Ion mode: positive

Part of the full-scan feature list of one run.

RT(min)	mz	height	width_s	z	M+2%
0.08	137.970	3.0e0	6	-	-
0.09	114.970	1.5e1	3	-	-
0.09	184.982	9.5e0	3	-	-
0.09	303.892	9.1e0	3	-	-
0.10	118.943	8.1e0	4	-	-
0.10	114.067	3.1e0	3	-	-
0.11	105.964	3.0e0	5	-	-
0.12	304.894	4.1e0	5	-	-
0.14	112.961	1.2e1	6	-	-
0.14	114.980	9.1e0	5	-	-
0.14	140.995	4.1e0	6	-	-
0.15	102.095	2.0e0	4	-	-
0.16	117.938	2.7e1	8	-	-
0.16	151.954	5.1e0	3	-	-
0.17	163.106	4.1e0	3	-	-
0.18	118.947	8.1e0	4	-	-
0.18	275.881	5.4e0	3	-	-
0.19	258.883	1.5e1	5	-	-
0.19	139.965	1.4e1	5	-	-
0.20	107.951	1.5e1	6	-	-
0.21	156.968	9.1e0	5	-	-
0.21	140.954	5.3e0	4	-	-
0.22	142.965	1.6e1	5	-	-
0.25	406.782	2.0e0	4	-	-
0.25	157.999	1.5e1	4	-	-
0.25	258.889	1.2e1	6	-	-
0.25	111.983	5.1e0	5	-	-
0.26	171.141	2.0e0	3	-	-
0.27	100.509	4.1e0	3	-	-
0.27	102.095	4.1e0	5	-	-
0.27	101.969	3.0e0	5	-	-
0.28	153.132	2.0e0	5	-	-
0.29	111.021	6.1e0	7	-	-
0.29	142.988	4.1e0	3	-	-
0.30	115.962	7.6e0	7	-	-
0.30	111.973	7.1e0	3	-	-
0.30	118.943	7.1e0	6	-	-
0.30	100.935	4.1e0	5	-	-
0.34	143.957	2.3e1	5	-	-
0.34	135.948	1.0e1	3	-	-
0.35	114.974	1.3e1	4	-	-
0.35	102.011	5.1e0	5	-	-
0.36	158.001	1.2e1	6	-	-
0.37	124.953	4.1e0	4	-	-
0.38	159.968	1.1e1	5	-	-
0.38	163.097	3.0e0	4	-	-
0.42	186.958	3.3e1	4	-	-
0.42	139.965	1.4e1	6	-	-
0.42	147.949	3.0e0	5	-	-
0.43	135.948	1.2e1	2	-	-
0.43	281.047	6.3e0	5	-	-
0.44	471.777	2.0e0	5	-	-
0.45	241.890	1.5e1	3	-	-
0.45	163.937	8.1e0	8	-	-
0.46	157.997	9.3e0	3	-	-
0.46	111.030	5.1e0	6	-	-
0.46	137.965	4.2e0	4	-	-
0.47	143.961	2.5e1	4	-	-
0.47	118.945	7.5e0	4	-	-
0.47	184.980	6.1e0	4	-	-
0.48	145.932	2.9e1	10	-	-
0.48	140.964	5.1e0	5	-	-
0.51	146.940	5.1e0	6	-	-
0.51	126.958	4.1e0	5	-	-
0.52	117.937	2.4e1	8	-	-
0.52	145.963	1.5e1	4	-	-
0.52	163.097	5.1e0	6	-	-
0.53	139.019	4.1e0	4	-	-
0.54	154.962	5.1e0	4	-	-
0.54	129.961	3.0e0	4	-	-
0.55	156.967	6.1e0	5	-	-
0.57	142.962	1.3e1	5	-	-
0.57	111.020	6.1e0	3	-	-
0.57	114.078	6.1e0	5	-	-
0.60	143.960	2.7e1	10	-	-
0.63	163.944	7.1e0	7	-	-
0.63	195.918	7.1e0	3	-	-
0.63	107.952	8.1e0	5	-	-
0.64	128.952	3.6e1	4	-	-
0.64	145.929	2.6e1	3	-	-
0.64	118.942	1.5e1	3	-	-
0.64	135.944	1.2e1	7	-	-
0.65	186.954	2.5e1	4	-	-
0.67	112.113	1.2e1	3	-	-
0.70	123.042	3.2e1	4	-	-
0.70	153.033	2.8e1	4	-	-
0.70	149.955	2.4e1	4	-	-
0.70	615.846	2.3e1	3	-	-
0.70	105.006	2.0e1	4	-	-
0.70	869.827	1.4e1	3	-	-
0.70	900.808	1.4e1	4	-	-
0.70	102.022	1.3e1	5	-	-
0.71	226.988	3.2e1	3	-	-
0.71	498.906	2.6e1	2	-	-
0.71	156.017	1.8e1	4	-	-
0.71	569.831	1.6e1	4	-	-
0.71	930.765	1.1e1	3	-	-
0.72	613.861	3.5e1	3	-	-
0.72	152.040	3.1e1	3	-	-
0.72	754.854	1.5e1	4	-	-
